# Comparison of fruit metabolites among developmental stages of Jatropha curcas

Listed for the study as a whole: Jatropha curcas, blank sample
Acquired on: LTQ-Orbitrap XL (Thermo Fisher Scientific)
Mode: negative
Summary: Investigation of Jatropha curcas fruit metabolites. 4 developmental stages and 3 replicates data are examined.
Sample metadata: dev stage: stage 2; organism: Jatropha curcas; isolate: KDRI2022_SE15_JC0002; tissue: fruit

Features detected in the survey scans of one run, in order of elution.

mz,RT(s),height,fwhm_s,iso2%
568.070,418,1.2e5,15,-
521.171,420,1.0e6,8,-
359.119,420,9.7e5,7,-
341.108,420,8.4e5,16,-
329.108,420,7.8e5,7,-
103.004,420,6.0e5,18,-
327.056,420,3.2e5,8,-
353.108,420,3.1e5,15,-
181.071,420,2.0e5,12,-
225.057,420,1.8e5,19,-
179.059,420,1.5e5,7,-
239.040,420,1.4e5,8,-
283.067,420,1.1e5,8,-
368.083,421,9.8e5,7,-
491.161,421,8.2e5,8,-
357.103,421,6.7e5,12,-
220.046,421,5.6e5,8,-
295.030,421,5.4e5,7,-
389.093,421,5.0e5,7,-
1031.292,421,4.2e5,7,-
461.150,421,4.0e5,7,-
299.098,421,3.1e5,7,-
683.223,421,2.6e5,7,-
359.083,421,2.6e5,7,-
412.072,421,2.3e5,7,-
545.135,421,2.1e5,7,-
288.996,421,1.8e5,8,-
498.155,421,1.2e5,7,-
377.047,421,1.1e5,7,-
913.265,421,1.0e5,13,-
226.996,423,9.5e5,7,-
112.988,423,9.2e5,17,-
549.166,423,7.3e5,7,-
354.067,423,6.8e5,7,-
347.025,423,6.6e5,5,-
163.025,423,5.7e5,10,-
142.998,423,4.5e5,10,-
324.093,423,4.4e5,8,-
288.987,423,3.9e5,8,-
289.067,423,3.8e5,8,-
228.993,423,2.7e5,7,-
653.214,423,2.2e5,7,-
395.046,423,2.2e5,12,-
660.207,423,1.7e5,12,-
493.139,423,1.7e5,5,-
533.135,423,1.6e5,8,-
558.139,423,1.4e5,7,-
503.124,423,1.3e5,10,-
254.015,423,1.2e5,8,-
618.048,423,1.2e5,7,-
350.072,423,1.2e5,8,-
177.040,425,9.1e5,10,-
515.055,425,8.1e5,5,-
323.028,425,7.5e5,5,-
965.261,425,6.9e5,7,10
723.219,425,4.8e5,8,-
193.072,425,4.3e5,8,-
603.177,425,4.0e5,8,-
721.203,425,3.6e5,7,-
385.098,425,3.0e5,7,-
835.198,425,2.9e5,7,-
343.051,425,2.9e5,5,-
190.036,425,2.0e5,8,-
515.124,425,1.8e5,7,-
355.051,425,1.6e5,8,-
220.018,425,1.1e5,23,-
175.025,425,1.1e5,30,-
533.077,425,1.1e5,13,-
855.261,425,1.0e5,10,-
295.067,425,9.9e4,12,-
977.318,425,9.9e4,7,-
607.172,426,7.5e5,8,-
445.119,426,5.4e5,8,-
459.135,426,5.3e5,7,-
579.177,426,4.3e5,12,-
737.234,426,4.1e5,5,-
471.098,426,2.9e5,7,-
457.049,426,2.1e5,8,-
695.188,426,1.8e5,7,-
841.244,426,1.7e5,7,-
187.036,426,1.6e5,5,-
457.119,426,1.6e5,7,-
133.004,426,1.5e5,8,-
321.082,426,1.4e5,7,-
324.057,426,1.1e5,11,-
327.093,426,1.1e5,12,-
133.023,426,1.0e5,15,-
796.122,428,8.8e5,7,-
469.119,428,4.9e5,7,-
857.240,428,4.6e5,7,-
133.011,428,4.3e5,7,-
133.010,428,3.5e5,6,-
313.077,428,3.1e5,49,-
855.224,428,2.3e5,7,-
653.032,428,2.3e5,6,-
133.019,428,2.0e5,20,-
133.006,428,1.8e5,8,-
133.036,428,1.5e5,13,-
232.046,428,1.4e5,7,-
737.197,428,1.4e5,7,-
133.022,428,1.4e5,8,-
192.023,428,1.4e5,8,-
132.992,428,1.3e5,5,-
133.026,428,1.3e5,8,-
431.140,428,1.2e5,13,-
133.003,428,1.2e5,13,-
117.019,428,1.1e5,10,-
763.212,428,1.1e5,5,-
353.072,428,1.1e5,20,-
155.010,430,2.8e5,6,-
154.998,430,2.7e5,15,-
1223.294,430,1.3e5,8,-
899.250,430,1.0e5,10,-
765.229,431,3.5e5,11,-
133.020,431,2.4e5,11,-
275.021,431,2.3e5,13,-
133.009,431,2.2e5,17,-
961.286,431,2.0e5,11,-
133.022,431,1.3e5,13,-
709.109,431,1.1e5,13,-
133.028,431,1.0e5,8,-
649.099,433,2.2e5,12,-
259.057,433,1.0e5,7,-
319.947,434,1.1e5,13,-
476.968,436,1.6e5,51,-
464.139,436,1.3e5,10,-
423.026,436,1.2e5,20,-
230.991,438,2.5e5,52,-
230.981,438,2.3e5,51,-
465.087,438,1.6e5,57,-
225.057,439,1.5e5,13,-
522.127,441,2.0e5,15,-
239.077,441,1.8e5,44,-
246.967,441,9.9e4,39,-
188.056,443,2.6e5,15,-
370.135,443,1.0e5,51,-
165.040,444,2.7e5,37,-
337.040,444,1.2e5,14,-
322.077,444,1.1e5,14,-
279.035,444,1.0e5,20,-
316.991,448,1.8e5,17,-
325.077,450,2.6e5,35,-
268.937,450,1.1e5,29,-
260.965,453,1.8e5,34,-
540.128,453,1.3e5,24,-
482.122,453,1.1e5,46,-
237.025,456,3.6e5,27,-
269.051,456,2.1e5,29,-
306.989,463,1.5e5,51,-
439.003,463,1.2e5,51,-
963.339,467,7.3e5,52,14
747.408,468,5.1e5,58,-
289.017,468,3.9e5,49,-
290.993,470,2.2e5,49,-
454.975,475,1.1e5,52,-
133.018,477,1.6e5,26,-
520.078,480,1.1e5,19,-
374.996,485,1.7e5,19,-
643.171,485,1.5e5,42,-
281.087,485,1.0e5,19,-
216.975,487,1.0e5,50,-
387.113,491,2.7e5,53,-
337.040,491,2.4e5,24,-
1049.287,491,1.1e5,49,-
660.396,492,1.5e5,51,-
1178.427,494,3.8e5,87,-
438.930,494,3.3e5,47,-
384.078,494,1.8e5,44,-
225.055,494,1.3e5,30,-
1033.344,494,1.1e5,25,-
865.295,494,1.0e5,46,-
322.122,494,9.8e4,27,-
215.032,496,3.4e5,34,-
698.213,496,2.6e5,47,-
209.022,496,1.1e5,30,-
407.045,498,3.9e5,18,-
128.959,498,2.2e5,44,-
723.217,498,1.4e5,16,-
432.062,498,1.1e5,39,-
220.054,498,1.0e5,34,-
528.164,500,6.6e5,42,-
569.073,500,2.1e5,44,-
393.014,500,2.0e5,34,-
394.107,503,9.1e5,49,-
162.953,503,8.3e5,105,-
145.014,503,5.2e5,25,-
522.153,503,4.7e5,32,7
399.024,503,4.0e5,44,67
440.927,503,4.0e5,47,50
353.108,503,2.9e5,28,-
171.030,505,5.3e5,27,-
331.066,505,3.4e5,41,-
347.097,505,1.5e5,25,-
395.011,505,1.5e5,27,-
529.167,505,1.5e5,41,-
225.064,507,2.9e5,34,-
225.056,507,1.9e5,12,-
217.029,507,1.1e5,35,-
742.066,508,3.5e5,21,-
307.103,510,1.0e5,12,-
568.070,514,6.8e5,47,-
1179.430,514,2.1e5,90,-
438.096,514,1.3e5,44,-
1319.647,514,1.1e5,44,-
697.210,516,8.4e5,47,-
207.059,516,8.0e5,47,-
349.105,516,6.2e5,53,-
570.067,516,4.4e5,47,-
1145.683,516,4.2e5,53,28
659.392,516,4.2e5,51,-
962.495,516,1.4e5,42,-
1448.787,516,1.4e5,53,-
875.323,517,5.9e5,51,12
482.159,517,2.4e5,16,-
304.112,517,1.5e5,44,-
353.019,517,1.4e5,12,-
313.113,519,2.2e5,18,-
350.097,519,1.7e5,44,-
395.046,528,1.1e5,20,-
274.980,528,1.1e5,15,-
405.027,533,6.6e5,34,-
805.414,533,4.9e5,35,-
191.022,533,4.4e5,25,-
628.992,533,2.5e5,22,-
599.030,536,2.5e5,24,-
191.027,536,2.1e5,17,-
191.013,536,1.6e5,32,-
288.986,538,4.6e5,30,-
154.998,538,1.1e5,22,-
613.028,539,7.4e5,25,-
173.009,539,5.3e5,24,-
627.983,539,3.2e5,22,-
191.010,539,2.0e5,13,-
997.440,539,1.5e5,24,-
191.035,539,1.0e5,17,-
191.015,541,4.0e5,22,-
597.054,541,2.9e5,24,-
435.957,541,2.1e5,34,-
191.011,541,1.6e5,13,-
191.029,541,1.5e5,15,-
423.000,541,1.1e5,32,-
384.049,543,9.5e5,17,-
191.016,543,2.8e5,20,-
523.092,543,2.7e5,32,-
191.026,543,2.3e5,19,-
191.028,543,1.7e5,13,-
191.009,543,1.4e5,15,-
407.004,545,3.6e5,34,-
614.031,545,1.5e5,27,-
533.134,545,1.4e5,39,-
191.025,545,1.4e5,29,-
274.980,555,1.1e5,27,-
225.065,558,2.5e5,10,-
225.056,558,1.7e5,17,-
251.040,563,9.9e4,34,-
962.495,565,1.5e5,24,-
697.210,568,8.4e5,24,11
440.927,568,4.8e5,26,-
528.164,568,4.7e5,24,-
438.930,568,3.6e5,31,-
1448.786,568,1.5e5,22,-
304.112,568,1.4e5,22,-
568.070,570,6.9e5,26,67
875.323,570,6.2e5,26,-
1145.683,570,3.9e5,29,30
1178.427,570,3.5e5,24,24
399.024,570,3.1e5,24,69
1319.647,570,1.1e5,26,71
225.056,570,1.1e5,36,-
215.032,572,2.0e5,24,-
384.078,572,2.0e5,19,-
128.959,572,2.0e5,16,-
865.294,572,1.2e5,14,-
207.059,574,7.0e5,26,-
659.392,574,4.3e5,29,-
442.924,574,2.3e5,22,-
387.113,574,2.0e5,26,-
1049.287,574,1.2e5,24,-
337.077,575,7.3e5,7,-
797.218,575,2.7e5,10,-
346.055,575,2.7e5,7,-
721.202,575,1.2e5,7,-
662.100,577,5.6e5,5,-
180.052,577,5.1e5,5,-
157.025,577,3.0e5,7,-
313.113,577,2.5e5,7,-
283.103,577,2.3e5,7,-
269.087,577,1.5e5,7,-
145.050,577,1.5e5,9,-
160.061,577,1.2e5,19,-
381.103,577,1.1e5,5,-
461.151,579,3.9e5,5,-
915.244,579,2.6e5,5,-
331.066,579,2.5e5,10,-
929.261,579,2.3e5,5,-
857.239,579,2.3e5,5,-
523.092,582,6.5e5,10,-
147.030,582,3.7e5,22,-
191.023,582,3.4e5,13,-
191.026,582,2.2e5,8,-
191.013,582,2.0e5,12,-
191.010,582,1.6e5,8,-
191.031,582,1.3e5,10,-
173.009,584,5.8e5,10,-
805.414,584,3.8e5,19,11
288.986,584,3.6e5,13,-
627.983,584,2.8e5,12,-
597.054,584,2.6e5,12,-
599.030,584,2.3e5,10,-
997.440,584,1.3e5,12,-
613.028,585,4.8e5,12,-
628.992,585,2.4e5,12,-
191.025,585,1.7e5,12,-
154.998,585,1.3e5,10,-
421.001,587,8.8e5,15,7
405.027,587,5.7e5,15,-
407.004,587,2.4e5,15,-
435.957,587,1.9e5,13,-
225.064,589,1.9e5,12,-
685.145,589,1.5e5,12,-
113.024,597,3.9e5,31,-
160.061,599,6.7e5,14,-
159.030,599,5.2e5,14,-
1178.427,599,4.4e5,160,-
529.167,601,1.5e5,70,-
570.067,603,6.3e5,104,-
660.396,603,2.2e5,119,-
128.959,603,1.8e5,102,-
387.113,603,1.4e5,60,-
254.114,604,2.5e5,11,-
243.061,606,1.0e5,14,-
191.056,608,8.0e5,167,-
283.103,608,1.8e5,11,-
158.046,608,1.2e5,16,-
438.930,610,4.6e5,107,-
680.174,610,1.2e5,12,-
269.069,610,1.1e5,9,-
169.025,610,9.9e4,26,-
313.113,610,9.8e4,30,-
384.078,612,2.9e5,100,-
482.159,612,1.3e5,21,-
528.164,615,6.7e5,72,-
162.953,620,9.1e5,60,-
172.061,620,2.3e5,16,-
1319.647,620,1.6e5,95,-
243.098,620,1.5e5,12,-
164.950,620,1.5e5,167,-
399.024,622,3.4e5,72,-
204.087,624,4.4e5,12,-
962.495,624,1.9e5,158,-
440.927,626,5.8e5,104,49
215.032,626,2.8e5,72,-
865.294,626,1.5e5,102,-
1320.650,626,1.2e5,69,-
207.059,627,9.4e5,161,-
1049.287,627,1.6e5,88,-
128.035,629,5.6e5,12,-
219.965,629,4.2e5,166,-
401.021,629,2.2e5,102,-
222.956,631,5.2e5,165,-
322.122,631,1.1e5,88,-
1146.686,633,3.7e5,106,-
1448.786,633,1.9e5,102,-
1180.432,633,1.0e5,54,-
568.070,634,9.3e5,106,-
649.099,634,1.5e5,14,-
572.064,634,1.1e5,100,-
208.063,634,1.1e5,86,-
633.124,636,1.3e5,14,-
129.019,640,3.4e5,26,-
151.007,640,1.3e5,25,-
268.961,640,9.9e4,150,-
699.205,641,1.0e5,54,-
1135.654,641,9.8e4,9,-
225.065,643,1.4e5,26,-
1449.789,645,1.7e5,102,-
169.025,647,2.0e5,12,-
481.061,647,1.7e5,40,-
1145.683,648,4.8e5,123,-
1321.645,648,1.1e5,99,-
659.392,654,5.4e5,121,-
341.029,655,1.3e5,28,-
875.323,657,8.2e5,149,-
291.071,659,9.8e4,30,-
264.967,661,9.0e5,111,72
173.009,663,1.0e6,14,-
110.025,664,1.1e5,11,-
487.130,664,1.1e5,18,-
262.056,666,1.2e5,18,-
162.953,673,8.9e5,107,-
571.070,673,1.6e5,104,-
876.327,677,3.3e5,119,-
1179.430,677,2.9e5,160,-
963.499,677,1.1e5,88,-
221.962,684,2.8e5,166,-
253.056,684,2.1e5,18,-
204.087,684,1.6e5,14,-
112.985,684,1.5e5,100,-
326.012,684,1.4e5,11,-
125.024,684,1.1e5,61,-
